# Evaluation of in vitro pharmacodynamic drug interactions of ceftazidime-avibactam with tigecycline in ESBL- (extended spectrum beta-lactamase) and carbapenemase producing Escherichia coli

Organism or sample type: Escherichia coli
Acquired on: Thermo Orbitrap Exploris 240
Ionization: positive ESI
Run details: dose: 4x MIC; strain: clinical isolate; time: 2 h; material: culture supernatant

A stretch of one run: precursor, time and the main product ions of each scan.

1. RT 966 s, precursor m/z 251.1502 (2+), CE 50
# ProductMz, Height
56.0494, 0.03
81.0447, 0.04
82.0525, 0.13
83.0604, 0.05
84.0445, 0.07
84.0807, 0.40
85.0843, 0.03
86.0963, 0.30
93.0448, 0.04
95.0604, 0.04
110.0712, 1.00
129.1025, 0.08
166.0611, 0.15
178.1338, 0.18
223.1555, 0.10
228.4013, 0.04
228.4310, 0.07
234.1236, 0.05
251.1502, 0.46

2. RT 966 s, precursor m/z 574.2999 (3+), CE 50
# ProductMz, Height
165.5382, 0.19
228.4174, 1.00
333.7139, 0.17
442.8603, 0.20
574.2991, 0.30

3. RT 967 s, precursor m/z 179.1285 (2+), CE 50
# ProductMz, Height
61.2400, 0.05
72.0808, 0.16
84.0808, 1.00
90.1066, 0.05
97.9695, 0.04
104.2609, 0.05
104.9027, 0.05
104.9759, 0.05
130.0862, 0.07
147.1126, 0.09
153.2815, 0.06
228.4175, 0.25

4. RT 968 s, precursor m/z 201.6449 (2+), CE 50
# ProductMz, Height
55.0542, 0.27
60.0556, 0.09
70.0649, 0.17
72.0807, 1.00
73.0842, 0.06
84.0807, 0.45
85.0843, 0.04
115.0866, 0.03
116.0708, 0.05
129.1024, 0.05
158.0926, 0.04
175.1191, 0.26
228.4094, 0.05
303.2140, 0.11
304.2187, 0.03

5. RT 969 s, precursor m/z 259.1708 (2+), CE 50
# ProductMz, Height
56.0495, 0.04
84.0443, 0.18
84.0807, 1.00
86.0964, 0.16
129.1022, 0.12
130.0500, 0.05
228.4181, 0.24

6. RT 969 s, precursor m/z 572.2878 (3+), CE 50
# ProductMz, Height
228.3990, 0.62
228.4316, 1.00
719.9919, 0.12

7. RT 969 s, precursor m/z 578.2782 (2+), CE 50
# ProductMz, Height
125.4194, 0.28
150.6982, 0.38
165.1991, 0.27
168.0910, 0.26
228.4018, 1.00
228.4336, 0.98
287.5147, 0.29
311.4807, 0.24
440.2040, 0.24
578.2825, 0.48
883.7738, 0.29

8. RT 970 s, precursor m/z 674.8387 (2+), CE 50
# ProductMz, Height
151.3109, 0.13
171.0753, 0.19
197.1050, 0.23
228.4116, 0.42
310.6721, 0.14
587.9572, 0.14
630.0638, 0.13
674.8441, 1.00
896.6161, 0.16
1135.5480, 0.19

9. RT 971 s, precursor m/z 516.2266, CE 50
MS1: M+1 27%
# ProductMz, Height
70.0652, 0.67
75.0208, 0.33
84.0810, 1.00
129.1018, 0.35
163.0687, 0.33
333.7794, 0.40

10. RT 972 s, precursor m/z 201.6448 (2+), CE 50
# ProductMz, Height
51.5363, 0.03
55.0541, 0.28
60.0556, 0.11
64.6214, 0.03
70.0652, 0.21
72.0806, 1.00
84.0807, 0.46
112.0862, 0.03
116.0707, 0.05
129.1028, 0.04
130.0983, 0.04
170.6906, 0.03
175.1183, 0.20
228.4177, 0.14
234.3174, 0.03
253.2847, 0.03
286.1867, 0.04
303.2142, 0.14

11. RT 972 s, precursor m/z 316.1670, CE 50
# ProductMz, Height
70.0651, 1.00
72.0807, 0.95
84.0808, 0.49
115.0869, 0.40
116.1363, 0.27

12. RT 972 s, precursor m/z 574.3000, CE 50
# ProductMz, Height
70.0651, 1.00
84.0802, 0.17
86.0600, 0.51
86.0964, 0.35

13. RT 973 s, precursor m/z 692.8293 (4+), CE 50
# ProductMz, Height
228.4181, 1.00
454.5260, 0.15
2222.5757, 0.18

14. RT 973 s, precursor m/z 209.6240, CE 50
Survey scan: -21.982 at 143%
# ProductMz, Height
70.0651, 1.00
84.0444, 0.55
84.0808, 0.76
181.0971, 0.18

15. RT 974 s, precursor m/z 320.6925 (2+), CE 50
# ProductMz, Height
80.6348, 0.11
83.0602, 0.11
84.0807, 1.00
84.9552, 0.09
90.2971, 0.10
110.0713, 0.76
129.1026, 0.26
129.4260, 0.09
158.5414, 0.08
178.1356, 0.11
193.8865, 0.08
228.4056, 0.20
261.6112, 0.09
395.5396, 0.09
453.5777, 0.11
564.7739, 0.09

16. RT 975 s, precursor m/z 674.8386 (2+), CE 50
# ProductMz, Height
141.7650, 0.11
162.3663, 0.10
171.0776, 0.16
197.1027, 0.21
228.4122, 0.78
264.5774, 0.11
514.7502, 0.12
603.9340, 0.15
610.8047, 0.18
655.6194, 0.14
674.8407, 1.00
868.4181, 0.12
1135.5586, 0.20
1170.1333, 0.13

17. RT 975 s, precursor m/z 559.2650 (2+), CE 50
# ProductMz, Height
129.1024, 0.11
167.5596, 0.11
171.0779, 0.14
179.0445, 0.11
228.4107, 1.00
317.5591, 0.09
549.2761, 0.10
550.5149, 0.09
956.2082, 0.10
960.1564, 0.10

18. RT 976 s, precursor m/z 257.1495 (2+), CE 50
# ProductMz, Height
70.0650, 0.25
84.0808, 0.18
98.0599, 0.63
98.0963, 1.00
112.8920, 0.04
126.0551, 0.18
139.0870, 0.08
177.3025, 0.04
211.1445, 0.07
223.1451, 0.10
228.3968, 0.07
228.4251, 0.16
239.1363, 0.05
279.7299, 0.05

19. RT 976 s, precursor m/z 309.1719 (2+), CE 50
# ProductMz, Height
84.0806, 1.00
102.0547, 0.14
129.1024, 0.63
130.2644, 0.11
140.3417, 0.11
175.1187, 0.20
181.3206, 0.11
223.4619, 0.12
228.3969, 0.17
228.4247, 0.38

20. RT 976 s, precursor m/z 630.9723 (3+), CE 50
# ProductMz, Height
228.4165, 1.00
238.7388, 0.28
317.3363, 0.36
368.9285, 0.34
1429.5061, 0.37
1623.0013, 0.46

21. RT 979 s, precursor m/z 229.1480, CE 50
# ProductMz, Height
70.0650, 1.00
84.0807, 0.06

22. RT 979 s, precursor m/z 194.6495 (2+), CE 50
# ProductMz, Height
52.5297, 0.07
61.9934, 0.08
64.0519, 0.07
67.7111, 0.08
70.0649, 0.14
84.0807, 1.00
86.0964, 0.16
98.0601, 0.13
118.0697, 0.07
123.9160, 0.07
129.5194, 0.07
148.1120, 0.08
152.9863, 0.06
186.8953, 0.09
190.5843, 0.07
228.4171, 0.33
263.1221, 0.07
293.6385, 0.07
352.3337, 0.08

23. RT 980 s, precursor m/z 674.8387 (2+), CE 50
# ProductMz, Height
143.0819, 0.42
155.0814, 0.34
170.0465, 0.27
176.0062, 0.22
197.1026, 0.27
228.4132, 0.52
455.0223, 0.25
512.0381, 0.23
532.8136, 0.21
674.8406, 1.00
990.5095, 0.27
1266.0613, 0.29

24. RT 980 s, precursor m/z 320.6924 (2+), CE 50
# ProductMz, Height
75.4439, 0.10
84.0806, 1.00
110.0711, 0.90
129.1026, 0.22
130.0865, 0.17
136.5315, 0.08
178.1346, 0.15
223.1570, 0.24
228.4248, 0.68
316.2878, 0.08
323.9964, 0.09
471.2095, 0.09
633.8984, 0.09

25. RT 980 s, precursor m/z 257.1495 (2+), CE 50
# ProductMz, Height
65.9423, 0.04
70.0651, 0.23
84.0807, 0.20
86.7024, 0.04
98.0600, 0.56
98.0964, 1.00
104.8836, 0.04
110.0711, 0.05
112.1123, 0.05
126.0548, 0.15
129.1023, 0.06
139.0873, 0.04
163.9681, 0.04
165.2293, 0.04
194.3013, 0.04
212.1466, 0.04
223.1455, 0.09
228.4179, 0.60
263.6816, 0.04
374.7961, 0.04

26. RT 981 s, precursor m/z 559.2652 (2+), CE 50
# ProductMz, Height
133.6226, 0.08
187.0173, 0.11
228.4235, 1.00
511.6231, 0.09
911.2891, 0.09

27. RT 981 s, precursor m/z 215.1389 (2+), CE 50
# ProductMz, Height
70.0651, 1.00
215.1393, 0.05

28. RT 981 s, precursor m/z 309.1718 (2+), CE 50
# ProductMz, Height
70.0650, 0.22
84.0806, 1.00
85.7490, 0.10
127.1874, 0.10
129.1022, 0.70
147.6285, 0.10
174.8603, 0.10
175.1199, 0.15
182.6366, 0.11
205.0879, 0.10
220.6505, 0.10
228.4109, 0.45
304.1853, 0.11
432.2184, 0.15

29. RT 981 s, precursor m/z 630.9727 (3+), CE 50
# ProductMz, Height
176.7882, 0.19
228.4079, 1.00
667.3394, 0.32

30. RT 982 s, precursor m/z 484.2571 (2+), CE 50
# ProductMz, Height
132.5258, 0.14
187.1096, 0.19
228.4229, 1.00

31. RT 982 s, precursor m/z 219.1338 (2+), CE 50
# ProductMz, Height
56.0495, 0.18
60.0443, 0.50
72.0808, 0.28
74.0599, 0.62
77.2825, 0.09
84.0807, 1.00
86.0963, 0.36
91.0542, 0.27
100.0182, 0.11
103.2232, 0.10
105.0700, 0.11
119.0488, 0.10
128.0360, 0.11
129.1024, 0.12
130.0871, 0.13
131.3510, 0.10
136.0755, 0.56
136.9174, 0.10
152.8707, 0.10
193.6883, 0.10
228.3992, 0.59
228.4323, 0.95

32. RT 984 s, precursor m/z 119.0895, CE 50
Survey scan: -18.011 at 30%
# ProductMz, Height
48.9572, 0.16
56.0578, 0.30
72.0807, 0.30
73.0838, 1.00

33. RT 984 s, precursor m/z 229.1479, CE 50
# ProductMz, Height
70.0650, 1.00
84.0807, 0.08

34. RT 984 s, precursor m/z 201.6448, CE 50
# ProductMz, Height
70.0650, 0.61
72.0808, 0.83
84.0808, 1.00
103.9293, 0.29
118.9679, 0.32

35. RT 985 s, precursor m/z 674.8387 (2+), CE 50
# ProductMz, Height
142.8508, 0.11
160.1453, 0.15
188.5881, 0.11
228.4113, 1.00
334.8488, 0.10
462.7692, 0.14
674.8374, 0.26

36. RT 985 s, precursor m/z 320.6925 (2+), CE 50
# ProductMz, Height
83.0608, 0.29
84.0808, 0.94
87.3465, 0.19
110.0712, 1.00
123.0689, 0.17
161.6485, 0.18
176.4680, 0.19
228.4142, 0.80
233.6532, 0.21
249.1081, 0.20
283.1578, 0.21

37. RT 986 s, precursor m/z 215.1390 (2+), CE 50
# ProductMz, Height
70.0650, 1.00
215.1390, 0.05

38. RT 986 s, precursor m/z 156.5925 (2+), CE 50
# ProductMz, Height
60.0556, 0.12
70.0650, 0.31
72.0807, 0.06
82.0527, 0.10
83.0604, 0.19
93.0448, 0.11
95.0605, 0.06
110.0712, 1.00
112.0868, 0.03
116.0706, 0.06
175.1193, 0.10
228.3950, 0.05
228.4253, 0.16

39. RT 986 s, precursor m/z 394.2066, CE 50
# ProductMz, Height
68.9046, 0.35
70.0649, 0.90
84.0808, 1.00
364.7855, 0.37
379.6707, 0.42

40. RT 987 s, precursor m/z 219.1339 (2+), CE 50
# ProductMz, Height
56.0494, 0.14
60.0443, 0.70
71.1929, 0.09
72.0809, 0.37
74.0600, 1.00
84.0806, 0.15
86.0963, 0.92
118.0869, 0.15
128.1073, 0.09
132.1021, 0.23
173.1284, 0.19
212.8429, 0.10
216.3281, 0.09
228.4178, 0.85
321.8699, 0.10

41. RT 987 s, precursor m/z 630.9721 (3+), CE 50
# ProductMz, Height
206.9835, 0.22
228.4212, 1.00
236.2469, 0.23
258.3407, 0.23
496.1327, 0.23
871.1811, 0.29

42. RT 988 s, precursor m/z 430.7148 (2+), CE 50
# ProductMz, Height
129.1023, 0.14
130.0862, 0.16
172.0836, 0.12
228.3974, 0.41
228.4296, 1.00
287.6848, 0.10
294.3535, 0.09
300.7227, 0.10
402.0761, 0.11
481.1366, 0.10

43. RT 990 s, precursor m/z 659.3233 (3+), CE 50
# ProductMz, Height
212.7649, 0.27
228.4287, 1.00
272.2360, 0.24
326.1623, 0.24
340.1096, 0.25
349.3285, 0.23
415.4954, 0.28
480.0463, 0.24
911.4431, 0.43
911.9458, 0.33

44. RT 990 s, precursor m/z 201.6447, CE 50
# ProductMz, Height
49.5839, 0.41
70.0653, 0.79
72.0807, 0.92
73.2570, 0.43
77.4147, 0.38
84.0809, 1.00
130.2834, 0.47

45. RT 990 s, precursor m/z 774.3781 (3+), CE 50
# ProductMz, Height
174.7493, 0.28
228.3323, 0.25
228.3929, 1.00
228.4458, 0.89
241.8509, 0.27
702.1051, 0.40
1003.2615, 0.35
1474.6683, 0.37
1875.0391, 0.34
2129.7485, 0.34

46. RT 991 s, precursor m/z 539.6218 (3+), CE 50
# ProductMz, Height
164.5671, 0.31
164.5863, 0.25
228.4227, 1.00
448.8334, 0.27
520.8963, 0.27
592.3743, 0.26

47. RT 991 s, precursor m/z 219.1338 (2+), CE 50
# ProductMz, Height
53.1778, 0.08
56.0495, 0.18
60.0443, 0.77
72.0807, 0.50
74.0600, 1.00
84.0806, 0.43
86.0965, 0.70
118.0866, 0.15
132.1021, 0.22
189.7293, 0.11
228.4184, 0.55

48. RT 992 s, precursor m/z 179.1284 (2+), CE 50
# ProductMz, Height
54.0454, 0.15
72.0807, 0.17
78.3708, 0.15
82.4728, 0.12
84.0808, 0.94
89.4980, 0.12
128.7625, 0.14
131.1722, 0.14
160.0055, 0.14
228.4177, 1.00
231.1110, 0.13
329.1371, 0.13

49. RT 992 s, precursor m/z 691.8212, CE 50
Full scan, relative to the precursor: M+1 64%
# ProductMz, Height
135.4767, 0.13
228.3537, 0.21
228.4172, 1.00
228.4720, 0.21
320.0132, 0.13

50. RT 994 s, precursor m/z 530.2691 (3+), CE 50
# ProductMz, Height
189.6165, 0.15
228.3983, 0.27
228.4292, 1.00
237.4940, 0.18
238.4963, 0.16
965.9787, 0.21
1136.9451, 0.17

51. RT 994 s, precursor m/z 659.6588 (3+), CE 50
# ProductMz, Height
213.1969, 0.40
228.4079, 1.00
390.4778, 0.38
821.0639, 0.44
911.4528, 0.86
1403.7335, 0.44

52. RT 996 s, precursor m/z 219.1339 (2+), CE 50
# ProductMz, Height
56.0494, 0.24
58.1852, 0.10
60.0442, 0.65
62.1273, 0.11
72.0808, 0.32
74.0600, 1.00
84.0808, 0.47
86.0964, 0.85
132.1016, 0.25
135.8096, 0.13
167.0291, 0.12
167.8111, 0.11
171.6159, 0.12
173.1285, 0.17
228.4000, 0.25
228.4306, 0.38

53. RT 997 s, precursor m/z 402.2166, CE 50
# ProductMz, Height
82.6827, 0.10
84.0807, 0.50
87.6914, 0.11
96.1894, 0.11
112.5401, 0.09
129.1029, 0.22
228.4096, 1.00
228.4394, 0.17

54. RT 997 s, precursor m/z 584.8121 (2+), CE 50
# ProductMz, Height
129.1036, 0.23
215.5131, 0.21
228.4189, 1.00
234.5093, 0.22
244.6868, 0.26
289.3428, 0.22
384.3828, 0.23
519.2297, 0.23
584.8079, 0.55
797.5198, 0.25

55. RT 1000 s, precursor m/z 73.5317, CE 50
# ProductMz, Height
43.4020, 0.07
43.7707, 0.06
46.1561, 0.07
56.0494, 1.00
56.0571, 0.31
57.0334, 0.49

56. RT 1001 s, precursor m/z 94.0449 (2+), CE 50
# ProductMz, Height
50.5157, 0.08
53.0187, 0.04
59.5209, 0.07
62.0237, 0.73
62.5241, 0.06
71.0290, 1.00
71.5295, 0.09
73.5317, 0.26
80.0344, 0.03
82.0137, 0.08
82.5370, 0.27
94.0452, 0.07

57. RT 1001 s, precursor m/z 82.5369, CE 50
# ProductMz, Height
42.0338, 1.00
65.3275, 0.62
74.7584, 0.61

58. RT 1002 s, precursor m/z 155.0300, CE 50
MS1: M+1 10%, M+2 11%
# ProductMz, Height
67.9983, 0.33
68.9821, 0.35
84.0807, 0.58
86.0087, 1.00
86.0965, 0.72
104.0194, 0.34
114.0035, 0.49
132.0141, 0.52

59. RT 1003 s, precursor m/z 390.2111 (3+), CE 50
# ProductMz, Height
226.9521, 0.21
228.4272, 1.00
288.9938, 0.26
332.4235, 0.23
477.7648, 0.33

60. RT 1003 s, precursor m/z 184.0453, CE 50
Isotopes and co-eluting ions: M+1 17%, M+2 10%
# ProductMz, Height
41.8683, 0.12
42.5627, 0.11
55.2740, 0.15
70.0649, 1.00
71.4589, 0.11
85.4374, 0.13
101.5648, 0.13
163.9683, 0.16
170.3631, 0.12
